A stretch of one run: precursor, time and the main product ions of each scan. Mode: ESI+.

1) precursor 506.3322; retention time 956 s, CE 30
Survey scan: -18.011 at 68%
mz: 62.6957, int: 37; mz: 65.2875, int: 35; mz: 88.1121, int: 100; mz: 159.5068, int: 39

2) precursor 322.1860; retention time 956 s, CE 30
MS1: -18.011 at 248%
mz: 50.8889, int: 99; mz: 76.5973, int: 87; mz: 94.9418, int: 76; mz: 97.8257, int: 81; mz: 116.2192, int: 95; mz: 153.0925, int: 95;
mz: 170.3972, int: 100; mz: 217.3334, int: 82; mz: 274.0715, int: 89

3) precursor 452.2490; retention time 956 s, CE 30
mz: 75.1835, int: 58; mz: 128.4426, int: 57; mz: 133.0861, int: 100; mz: 135.6357, int: 62; mz: 198.7849, int: 62; mz: 316.2657, int: 65

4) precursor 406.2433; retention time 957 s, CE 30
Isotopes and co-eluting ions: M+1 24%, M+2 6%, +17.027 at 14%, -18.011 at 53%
mz: 55.4044, int: 68; mz: 88.1125, int: 100; mz: 175.1187, int: 75; mz: 197.8857, int: 66

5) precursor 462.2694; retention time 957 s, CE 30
mz: 59.0601, int: 53; mz: 88.1120, int: 100; mz: 102.1274, int: 62; mz: 225.0450, int: 33; mz: 265.9153, int: 33; mz: 275.0340, int: 32;
mz: 280.9194, int: 31

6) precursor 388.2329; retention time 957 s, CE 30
mz: 58.4099, int: 17; mz: 59.0603, int: 17; mz: 88.1118, int: 100; mz: 104.7522, int: 18; mz: 141.5896, int: 17; mz: 183.7458, int: 16;
mz: 218.2348, int: 17

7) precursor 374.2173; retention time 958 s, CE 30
mz: 88.1121, int: 100; mz: 168.1014, int: 52

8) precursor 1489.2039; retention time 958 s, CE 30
mz: 152.9280, int: 9; mz: 184.0730, int: 100; mz: 381.1093, int: 9; mz: 511.9565, int: 9; mz: 624.2878, int: 10; mz: 642.1337, int: 9;
mz: 654.8398, int: 10; mz: 1018.4849, int: 9; mz: 1248.9167, int: 9; mz: 1267.4756, int: 9

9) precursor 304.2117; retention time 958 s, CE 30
mz: 102.6186, int: 83; mz: 106.3197, int: 100; mz: 124.0310, int: 84; mz: 237.1782, int: 96

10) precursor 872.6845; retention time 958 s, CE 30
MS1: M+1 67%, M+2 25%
mz: 117.9113, int: 4; mz: 184.0731, int: 100; mz: 477.7539, int: 5

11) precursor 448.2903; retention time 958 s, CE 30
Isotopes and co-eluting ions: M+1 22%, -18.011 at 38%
mz: 59.0602, int: 23; mz: 83.1095, int: 12; mz: 88.1119, int: 100; mz: 151.3629, int: 13

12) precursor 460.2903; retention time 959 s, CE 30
mz: 88.1120, int: 100; mz: 102.1274, int: 58; mz: 119.0854, int: 96; mz: 153.8939, int: 34; mz: 159.0650, int: 100; mz: 383.3169, int: 95;
mz: 399.3337, int: 41

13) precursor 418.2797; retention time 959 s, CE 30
mz: 59.0602, int: 41; mz: 74.0960, int: 30; mz: 88.1121, int: 100; mz: 186.2400, int: 24

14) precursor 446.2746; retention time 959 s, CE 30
mz: 59.0605, int: 34; mz: 88.1120, int: 100; mz: 102.1279, int: 35; mz: 136.8867, int: 20

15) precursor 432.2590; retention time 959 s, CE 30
mz: 59.0604, int: 26; mz: 88.1117, int: 100; mz: 100.0076, int: 12; mz: 217.9535, int: 13

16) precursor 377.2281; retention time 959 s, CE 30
mz: 59.0603, int: 100; mz: 83.1010, int: 42; mz: 196.9811, int: 39; mz: 364.9031, int: 45

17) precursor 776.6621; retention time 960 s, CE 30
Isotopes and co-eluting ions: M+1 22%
mz: 86.0966, int: 5; mz: 184.0731, int: 100; mz: 185.0764, int: 21; mz: 186.0777, int: 14

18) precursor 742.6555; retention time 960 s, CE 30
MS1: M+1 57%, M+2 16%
mz: 89.9195, int: 11; mz: 93.2665, int: 9; mz: 96.9177, int: 11; mz: 126.4147, int: 10; mz: 330.5150, int: 11; mz: 337.2742, int: 100

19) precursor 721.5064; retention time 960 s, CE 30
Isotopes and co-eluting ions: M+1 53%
mz: 175.2277, int: 93; mz: 231.0794, int: 82; mz: 603.4929, int: 100

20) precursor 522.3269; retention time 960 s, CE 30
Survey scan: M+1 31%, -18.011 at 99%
mz: 88.1118, int: 100; mz: 102.1279, int: 52; mz: 249.2513, int: 40; mz: 253.1458, int: 41; mz: 434.7085, int: 42; mz: 475.0555, int: 39

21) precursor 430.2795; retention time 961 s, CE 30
mz: 88.1120, int: 100; mz: 169.5610, int: 37; mz: 177.8969, int: 34; mz: 183.5031, int: 36; mz: 263.9374, int: 35

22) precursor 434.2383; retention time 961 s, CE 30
mz: 59.0604, int: 43; mz: 74.0966, int: 37; mz: 87.0392, int: 36; mz: 88.1121, int: 100; mz: 113.0605, int: 37

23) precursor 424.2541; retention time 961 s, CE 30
mz: 75.0796, int: 67; mz: 109.1613, int: 78; mz: 121.8707, int: 66; mz: 145.2271, int: 74; mz: 173.5560, int: 73; mz: 198.2792, int: 64;
mz: 200.4503, int: 67; mz: 226.5844, int: 72; mz: 239.1498, int: 100

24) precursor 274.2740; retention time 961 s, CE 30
mz: 128.9616, int: 15; mz: 147.9245, int: 13; mz: 211.1334, int: 15; mz: 239.1272, int: 17; mz: 274.2735, int: 100

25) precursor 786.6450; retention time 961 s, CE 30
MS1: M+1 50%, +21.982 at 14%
mz: 184.0731, int: 34; mz: 238.2525, int: 19; mz: 250.2527, int: 100; mz: 268.2635, int: 10; mz: 576.5698, int: 6; mz: 588.5715, int: 23;
mz: 590.5865, int: 5; mz: 606.5816, int: 8

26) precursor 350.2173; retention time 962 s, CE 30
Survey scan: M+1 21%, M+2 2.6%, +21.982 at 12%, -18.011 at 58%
mz: 73.6646, int: 96; mz: 113.8511, int: 84; mz: 200.3056, int: 100; mz: 241.0115, int: 91; mz: 241.3760, int: 86; mz: 304.8659, int: 91

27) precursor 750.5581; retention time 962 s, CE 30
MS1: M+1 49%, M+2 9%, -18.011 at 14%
mz: 88.1119, int: 100

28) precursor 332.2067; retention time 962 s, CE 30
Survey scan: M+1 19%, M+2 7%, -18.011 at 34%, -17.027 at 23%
mz: 55.4720, int: 59; mz: 85.1401, int: 80; mz: 88.1118, int: 100; mz: 108.2576, int: 66; mz: 139.6758, int: 58; mz: 151.3594, int: 58

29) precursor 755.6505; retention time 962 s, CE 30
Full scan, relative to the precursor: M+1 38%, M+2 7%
mz: 184.0736, int: 100; mz: 291.3458, int: 21; mz: 363.2901, int: 62; mz: 364.2915, int: 37; mz: 615.5693, int: 56; mz: 729.1976, int: 26

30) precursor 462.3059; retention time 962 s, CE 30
mz: 56.0753, int: 31; mz: 59.0603, int: 44; mz: 88.1120, int: 100; mz: 102.1273, int: 57; mz: 184.2175, int: 31; mz: 293.9379, int: 28;
mz: 334.7075, int: 26

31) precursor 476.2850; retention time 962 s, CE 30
mz: 88.1120, int: 100; mz: 107.8880, int: 30; mz: 118.9583, int: 33; mz: 140.9921, int: 35

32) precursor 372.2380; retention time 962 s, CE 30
mz: 74.0964, int: 31; mz: 88.1122, int: 100; mz: 89.9951, int: 28; mz: 102.1275, int: 35; mz: 115.0770, int: 26

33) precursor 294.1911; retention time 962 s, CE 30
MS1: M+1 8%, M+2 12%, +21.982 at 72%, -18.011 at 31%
mz: 60.0824, int: 70; mz: 113.6121, int: 68; mz: 213.9059, int: 71; mz: 221.1163, int: 100

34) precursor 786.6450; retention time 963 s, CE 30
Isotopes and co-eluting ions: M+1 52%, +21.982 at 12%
mz: 184.0730, int: 64; mz: 238.2536, int: 21; mz: 239.2566, int: 16; mz: 250.2528, int: 100; mz: 251.2561, int: 89; mz: 252.2604, int: 16;
mz: 268.2631, int: 12; mz: 269.2681, int: 11; mz: 589.5771, int: 11; mz: 590.5782, int: 31

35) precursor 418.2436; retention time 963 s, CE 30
mz: 59.0600, int: 39; mz: 74.0964, int: 34; mz: 75.9912, int: 26; mz: 88.1121, int: 100; mz: 102.1276, int: 48; mz: 155.9806, int: 31;
mz: 380.0686, int: 31

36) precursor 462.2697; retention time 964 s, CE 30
mz: 57.0698, int: 43; mz: 59.0603, int: 74; mz: 88.1120, int: 100; mz: 102.1274, int: 87; mz: 128.0058, int: 34; mz: 207.0408, int: 32;
mz: 350.0715, int: 42; mz: 388.2313, int: 36

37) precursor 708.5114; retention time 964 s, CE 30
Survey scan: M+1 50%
mz: 157.0022, int: 6; mz: 160.9129, int: 6; mz: 366.2039, int: 6; mz: 439.2063, int: 13; mz: 495.2646, int: 97; mz: 496.2770, int: 8;
mz: 551.3293, int: 100; mz: 552.3297, int: 10; mz: 607.3893, int: 69; mz: 663.4490, int: 44

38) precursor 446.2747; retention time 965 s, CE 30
mz: 59.0603, int: 29; mz: 69.1033, int: 21; mz: 88.1117, int: 100; mz: 128.0140, int: 22

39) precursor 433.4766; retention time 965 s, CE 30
mz: 59.0567, int: 24; mz: 59.0604, int: 100; mz: 88.1120, int: 42; mz: 97.0654, int: 24

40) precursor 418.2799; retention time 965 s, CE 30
mz: 59.0601, int: 90; mz: 70.0263, int: 50; mz: 87.0437, int: 43; mz: 88.1117, int: 100; mz: 102.8901, int: 43

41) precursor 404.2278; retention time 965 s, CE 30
mz: 52.0795, int: 26; mz: 59.0603, int: 36; mz: 88.1121, int: 100; mz: 131.1513, int: 30; mz: 133.1558, int: 28; mz: 180.0845, int: 27

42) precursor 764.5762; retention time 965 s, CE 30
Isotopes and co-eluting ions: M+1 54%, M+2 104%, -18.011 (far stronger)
mz: 101.0016, int: 7; mz: 102.1275, int: 100; mz: 116.0103, int: 7; mz: 120.9660, int: 14; mz: 164.0088, int: 17; mz: 184.0727, int: 9;
mz: 444.1919, int: 9; mz: 721.5136, int: 13; mz: 764.5652, int: 12

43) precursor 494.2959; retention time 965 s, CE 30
mz: 59.0604, int: 85; mz: 102.1278, int: 100; mz: 105.9413, int: 72; mz: 117.9787, int: 83; mz: 131.9267, int: 79; mz: 174.9486, int: 99;
mz: 198.2379, int: 75; mz: 270.2469, int: 79; mz: 363.2735, int: 81

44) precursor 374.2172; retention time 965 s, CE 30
mz: 88.1119, int: 100; mz: 126.0604, int: 58; mz: 240.1116, int: 64; mz: 272.0850, int: 61

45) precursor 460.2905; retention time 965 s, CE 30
mz: 59.0601, int: 47; mz: 88.1120, int: 68; mz: 116.9370, int: 35; mz: 119.0854, int: 91; mz: 159.0659, int: 100; mz: 233.8738, int: 33;
mz: 383.3170, int: 68

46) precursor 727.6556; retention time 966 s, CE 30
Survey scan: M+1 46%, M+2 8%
mz: 86.3346, int: 100; mz: 94.0346, int: 91

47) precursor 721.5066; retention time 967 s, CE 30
mz: 85.1012, int: 61; mz: 86.1041, int: 27; mz: 90.0931, int: 19; mz: 579.5629, int: 100; mz: 580.5654, int: 73; mz: 611.2538, int: 23

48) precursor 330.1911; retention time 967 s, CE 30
mz: 78.4677, int: 90; mz: 134.2041, int: 79; mz: 145.6405, int: 80; mz: 259.7553, int: 100

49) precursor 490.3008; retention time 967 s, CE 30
mz: 59.0605, int: 68; mz: 88.1121, int: 100; mz: 97.0643, int: 34; mz: 123.0799, int: 40; mz: 124.9598, int: 35; mz: 261.1964, int: 36;
mz: 311.0478, int: 33; mz: 410.0516, int: 36; mz: 440.1101, int: 35

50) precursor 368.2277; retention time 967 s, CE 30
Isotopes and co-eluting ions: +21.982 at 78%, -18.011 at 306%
mz: 56.8322, int: 89; mz: 63.8568, int: 87; mz: 70.3749, int: 86; mz: 109.3542, int: 90; mz: 129.2633, int: 100; mz: 163.7039, int: 95;
mz: 196.3116, int: 94; mz: 199.9922, int: 94; mz: 201.9316, int: 94

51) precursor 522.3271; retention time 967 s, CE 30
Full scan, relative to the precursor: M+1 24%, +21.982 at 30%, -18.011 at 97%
mz: 80.5591, int: 78; mz: 88.1120, int: 88; mz: 111.8055, int: 81; mz: 184.1954, int: 100; mz: 241.1891, int: 91

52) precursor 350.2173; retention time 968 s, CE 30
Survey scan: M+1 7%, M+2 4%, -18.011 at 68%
mz: 145.3051, int: 100; mz: 274.8027, int: 81

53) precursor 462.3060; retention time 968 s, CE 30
mz: 57.0698, int: 35; mz: 59.0603, int: 43; mz: 69.0699, int: 39; mz: 88.1120, int: 100; mz: 96.1353, int: 30; mz: 97.1008, int: 44;
mz: 102.1272, int: 41; mz: 111.1163, int: 36; mz: 123.0813, int: 32; mz: 408.2818, int: 33

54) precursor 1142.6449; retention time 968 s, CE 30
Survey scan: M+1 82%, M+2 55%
mz: 119.0855, int: 100; mz: 133.0651, int: 9; mz: 185.9048, int: 8; mz: 407.1184, int: 9; mz: 475.1818, int: 10; mz: 613.3075, int: 22;
mz: 695.3773, int: 15; mz: 712.3905, int: 8

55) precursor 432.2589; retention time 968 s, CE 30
mz: 67.4049, int: 18; mz: 69.1558, int: 14; mz: 72.5487, int: 16; mz: 88.1118, int: 100; mz: 88.8814, int: 17; mz: 96.2035, int: 15;
mz: 120.6227, int: 17; mz: 375.0411, int: 17

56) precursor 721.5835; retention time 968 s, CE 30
mz: 85.1011, int: 99; mz: 104.0405, int: 48; mz: 147.0543, int: 50; mz: 232.1832, int: 47; mz: 579.5568, int: 100; mz: 580.5656, int: 97

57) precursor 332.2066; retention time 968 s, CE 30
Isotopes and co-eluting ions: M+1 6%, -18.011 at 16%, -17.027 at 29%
mz: 57.3078, int: 48; mz: 68.6765, int: 48; mz: 72.4954, int: 55; mz: 73.8290, int: 63; mz: 88.1119, int: 100; mz: 98.7893, int: 48;
mz: 152.4803, int: 49

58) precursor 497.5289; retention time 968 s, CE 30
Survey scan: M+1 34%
mz: 59.0604, int: 100; mz: 78.0090, int: 64; mz: 88.1118, int: 64; mz: 89.0601, int: 60; mz: 217.2559, int: 66

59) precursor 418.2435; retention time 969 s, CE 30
mz: 88.1119, int: 100; mz: 102.1286, int: 44; mz: 166.1750, int: 41; mz: 333.7177, int: 35

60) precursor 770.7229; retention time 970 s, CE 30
mz: 102.1280, int: 8; mz: 238.2531, int: 14; mz: 239.2560, int: 17; mz: 250.2525, int: 100; mz: 251.2562, int: 82; mz: 252.2606, int: 21;
mz: 578.5834, int: 8; mz: 588.5707, int: 7; mz: 590.5746, int: 25; mz: 592.5983, int: 8

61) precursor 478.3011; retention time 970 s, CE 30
mz: 88.1119, int: 100; mz: 115.0749, int: 5; mz: 250.1142, int: 4; mz: 417.7488, int: 4

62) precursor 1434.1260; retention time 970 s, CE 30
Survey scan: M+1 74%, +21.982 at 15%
mz: 325.2729, int: 91; mz: 326.2780, int: 44; mz: 392.2943, int: 23; mz: 486.4946, int: 16; mz: 575.5454, int: 21; mz: 577.5524, int: 100

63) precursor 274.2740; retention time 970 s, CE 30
mz: 57.8204, int: 16; mz: 62.7845, int: 14; mz: 72.6930, int: 14; mz: 113.0597, int: 19; mz: 137.7750, int: 13; mz: 239.1280, int: 17;
mz: 274.2733, int: 100

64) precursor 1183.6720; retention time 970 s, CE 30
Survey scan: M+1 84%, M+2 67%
mz: 179.5754, int: 75; mz: 338.4832, int: 91; mz: 638.1982, int: 100; mz: 1167.1630, int: 86

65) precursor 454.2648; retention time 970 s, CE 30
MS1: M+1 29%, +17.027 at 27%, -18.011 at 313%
mz: 50.8950, int: 90; mz: 51.3010, int: 82; mz: 68.5528, int: 92; mz: 68.6540, int: 100; mz: 78.9864, int: 93; mz: 84.6486, int: 76;
mz: 427.8710, int: 92

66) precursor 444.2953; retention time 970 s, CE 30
mz: 59.9124, int: 39; mz: 88.1120, int: 100; mz: 95.9850, int: 32; mz: 102.1274, int: 41; mz: 137.1660, int: 34; mz: 183.0709, int: 34;
mz: 208.2156, int: 35; mz: 264.0209, int: 36; mz: 308.2886, int: 32

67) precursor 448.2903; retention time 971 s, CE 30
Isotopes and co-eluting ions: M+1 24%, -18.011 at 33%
mz: 88.1118, int: 100; mz: 93.9600, int: 10; mz: 97.0654, int: 14; mz: 99.0437, int: 14

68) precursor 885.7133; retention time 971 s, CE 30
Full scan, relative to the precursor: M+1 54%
mz: 115.0443, int: 80; mz: 162.0407, int: 100; mz: 260.5724, int: 76; mz: 745.4911, int: 82

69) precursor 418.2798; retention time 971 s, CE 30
mz: 59.0604, int: 46; mz: 74.0965, int: 30; mz: 88.1119, int: 100; mz: 97.0047, int: 33

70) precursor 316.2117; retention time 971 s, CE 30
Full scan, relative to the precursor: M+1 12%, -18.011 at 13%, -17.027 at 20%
mz: 70.7086, int: 60; mz: 88.1114, int: 66; mz: 316.2144, int: 100

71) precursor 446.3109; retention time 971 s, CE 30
mz: 60.2532, int: 17; mz: 88.1121, int: 100; mz: 102.1276, int: 27; mz: 130.3031, int: 16; mz: 201.8064, int: 17; mz: 223.5794, int: 19

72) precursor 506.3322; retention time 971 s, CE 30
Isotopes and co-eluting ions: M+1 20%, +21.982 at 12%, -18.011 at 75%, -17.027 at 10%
mz: 60.9443, int: 25; mz: 88.1120, int: 100; mz: 110.1462, int: 22; mz: 157.0864, int: 23; mz: 241.1045, int: 28; mz: 258.1252, int: 28;
mz: 468.4010, int: 26

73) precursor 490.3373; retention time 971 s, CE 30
mz: 55.1496, int: 15; mz: 88.1120, int: 100; mz: 113.5445, int: 20; mz: 370.8294, int: 16; mz: 419.9605, int: 16

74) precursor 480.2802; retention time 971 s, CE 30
mz: 55.9012, int: 33; mz: 59.0604, int: 45; mz: 88.1119, int: 100; mz: 88.8045, int: 32

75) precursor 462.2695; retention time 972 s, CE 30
mz: 54.9715, int: 29; mz: 68.9631, int: 30; mz: 88.1119, int: 100; mz: 91.0555, int: 26; mz: 102.1275, int: 67; mz: 169.8870, int: 27;
mz: 192.1968, int: 31; mz: 235.0660, int: 31; mz: 283.7279, int: 29

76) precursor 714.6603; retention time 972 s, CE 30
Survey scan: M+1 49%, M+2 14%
mz: 250.2532, int: 100; mz: 251.2555, int: 95; mz: 323.6501, int: 43; mz: 573.5787, int: 52

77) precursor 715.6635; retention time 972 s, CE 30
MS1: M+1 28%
mz: 95.0854, int: 5; mz: 121.1008, int: 5; mz: 135.1167, int: 4; mz: 294.3130, int: 7; mz: 325.2735, int: 100; mz: 392.2923, int: 20

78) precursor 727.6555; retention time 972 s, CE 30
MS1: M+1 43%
mz: 95.3315, int: 89; mz: 95.3409, int: 79; mz: 104.7346, int: 75; mz: 528.5896, int: 94; mz: 626.6381, int: 100

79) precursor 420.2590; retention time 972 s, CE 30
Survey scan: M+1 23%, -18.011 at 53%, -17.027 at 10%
mz: 52.9039, int: 97; mz: 87.9894, int: 90; mz: 166.8113, int: 81; mz: 404.8054, int: 100

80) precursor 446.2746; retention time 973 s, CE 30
mz: 59.0603, int: 22; mz: 61.4951, int: 15; mz: 61.8060, int: 16; mz: 66.3443, int: 14; mz: 71.7258, int: 16; mz: 88.1119, int: 100;
mz: 102.1276, int: 30; mz: 107.6104, int: 16; mz: 147.2812, int: 15

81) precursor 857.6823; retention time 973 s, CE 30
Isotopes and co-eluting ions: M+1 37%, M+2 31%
mz: 101.9445, int: 34; mz: 113.0595, int: 65; mz: 123.1166, int: 53; mz: 216.1236, int: 47; mz: 276.1558, int: 41; mz: 674.6069, int: 100;
mz: 798.5996, int: 67

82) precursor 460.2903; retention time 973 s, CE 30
mz: 78.0817, int: 34; mz: 88.1118, int: 100; mz: 102.1275, int: 62; mz: 119.0857, int: 100; mz: 142.9480, int: 32; mz: 159.0652, int: 97;
mz: 383.3154, int: 94

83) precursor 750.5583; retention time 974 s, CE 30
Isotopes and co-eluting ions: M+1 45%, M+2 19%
mz: 88.1119, int: 100

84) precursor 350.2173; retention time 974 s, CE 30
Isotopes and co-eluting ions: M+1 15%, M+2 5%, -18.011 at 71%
mz: 60.2258, int: 77; mz: 124.6420, int: 88; mz: 155.3221, int: 76; mz: 225.1496, int: 83; mz: 324.5549, int: 100; mz: 325.1088, int: 91

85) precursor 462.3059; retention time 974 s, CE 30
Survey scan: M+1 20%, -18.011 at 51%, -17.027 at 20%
mz: 55.0112, int: 27; mz: 59.0605, int: 29; mz: 78.9017, int: 27; mz: 88.1120, int: 100; mz: 97.0649, int: 35; mz: 102.1277, int: 73;
mz: 116.9079, int: 29; mz: 142.0317, int: 27

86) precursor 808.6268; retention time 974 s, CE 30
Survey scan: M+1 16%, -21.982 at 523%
mz: 184.0740, int: 20; mz: 229.8376, int: 6; mz: 282.8178, int: 6; mz: 449.0422, int: 5; mz: 745.8533, int: 6; mz: 746.1747, int: 6;
mz: 755.9495, int: 6; mz: 793.5032, int: 6; mz: 808.6271, int: 100

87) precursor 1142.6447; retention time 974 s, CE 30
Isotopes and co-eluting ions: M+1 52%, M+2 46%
mz: 119.0856, int: 100; mz: 178.5788, int: 29; mz: 216.7350, int: 28; mz: 677.8541, int: 33; mz: 1055.3373, int: 40

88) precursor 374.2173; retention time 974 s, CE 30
mz: 51.9778, int: 35; mz: 74.0964, int: 59; mz: 88.1120, int: 100; mz: 210.0231, int: 31; mz: 290.1154, int: 38

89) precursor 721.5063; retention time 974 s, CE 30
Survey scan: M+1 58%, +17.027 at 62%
mz: 95.3705, int: 85; mz: 102.2350, int: 88; mz: 162.7390, int: 100; mz: 255.5718, int: 97; mz: 270.0280, int: 88; mz: 366.9357, int: 90;
mz: 580.5596, int: 95

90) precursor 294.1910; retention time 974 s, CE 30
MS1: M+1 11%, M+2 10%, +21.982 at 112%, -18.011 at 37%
mz: 53.2699, int: 88; mz: 66.0528, int: 100; mz: 88.2134, int: 90; mz: 122.3653, int: 90; mz: 162.9955, int: 97; mz: 177.5046, int: 89

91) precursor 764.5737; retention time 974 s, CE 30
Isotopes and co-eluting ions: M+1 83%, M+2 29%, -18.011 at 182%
mz: 102.1274, int: 100; mz: 120.9664, int: 11; mz: 164.0091, int: 14; mz: 391.2679, int: 5; mz: 601.5467, int: 6; mz: 673.8193, int: 5;
mz: 721.5187, int: 23

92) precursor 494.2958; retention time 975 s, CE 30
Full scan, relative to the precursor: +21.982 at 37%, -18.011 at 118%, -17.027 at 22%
mz: 59.0602, int: 58; mz: 88.1117, int: 71; mz: 101.0602, int: 51; mz: 102.1276, int: 100; mz: 116.9777, int: 50; mz: 231.9065, int: 64

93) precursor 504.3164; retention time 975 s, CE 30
mz: 59.0605, int: 53; mz: 88.1120, int: 100; mz: 102.1281, int: 47; mz: 151.8552, int: 35; mz: 198.9370, int: 31; mz: 418.9486, int: 28

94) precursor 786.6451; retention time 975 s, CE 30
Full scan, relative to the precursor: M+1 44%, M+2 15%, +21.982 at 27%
mz: 94.1137, int: 9; mz: 184.0732, int: 100; mz: 250.2523, int: 55; mz: 453.2208, int: 8; mz: 588.5721, int: 12

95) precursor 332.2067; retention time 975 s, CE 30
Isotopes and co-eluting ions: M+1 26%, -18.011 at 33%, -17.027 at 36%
mz: 64.1679, int: 30; mz: 75.6874, int: 41; mz: 88.1120, int: 100; mz: 290.0266, int: 36

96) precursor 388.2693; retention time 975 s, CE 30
mz: 54.1065, int: 17; mz: 79.2646, int: 14; mz: 80.6863, int: 16; mz: 88.1118, int: 100; mz: 123.1226, int: 15

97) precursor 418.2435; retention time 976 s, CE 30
mz: 59.0605, int: 61; mz: 74.0961, int: 75; mz: 80.0421, int: 35; mz: 87.0439, int: 36; mz: 88.1121, int: 100; mz: 93.0644, int: 33;
mz: 102.1276, int: 53

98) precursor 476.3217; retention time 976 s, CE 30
mz: 59.0603, int: 60; mz: 74.0964, int: 53; mz: 88.1119, int: 100; mz: 102.0991, int: 35; mz: 102.1275, int: 38; mz: 113.0599, int: 39;
mz: 257.9829, int: 37; mz: 261.7522, int: 32; mz: 390.2033, int: 38

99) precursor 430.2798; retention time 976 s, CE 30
mz: 69.0427, int: 23; mz: 88.1120, int: 100; mz: 199.1053, int: 27; mz: 237.2984, int: 28; mz: 271.1918, int: 27; mz: 369.7170, int: 28

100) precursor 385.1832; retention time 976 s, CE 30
mz: 70.0186, int: 48; mz: 88.1120, int: 64; mz: 97.0646, int: 61; mz: 109.0648, int: 100; mz: 111.9317, int: 37; mz: 123.0415, int: 52;
mz: 258.1701, int: 54

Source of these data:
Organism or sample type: Caenorhabditis elegans
MS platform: Thermo Orbitrap ID-X Tribrid
Material: whole worms (day 1 adults)
Time: day 1 adult
Genotype: osm-8(dr170) mutant
Medium: NGM plates with OP50, 51 mM NaCl
Method: positive mode lipidomics, C18
Run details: sample source: C.Elegans tissue
Project: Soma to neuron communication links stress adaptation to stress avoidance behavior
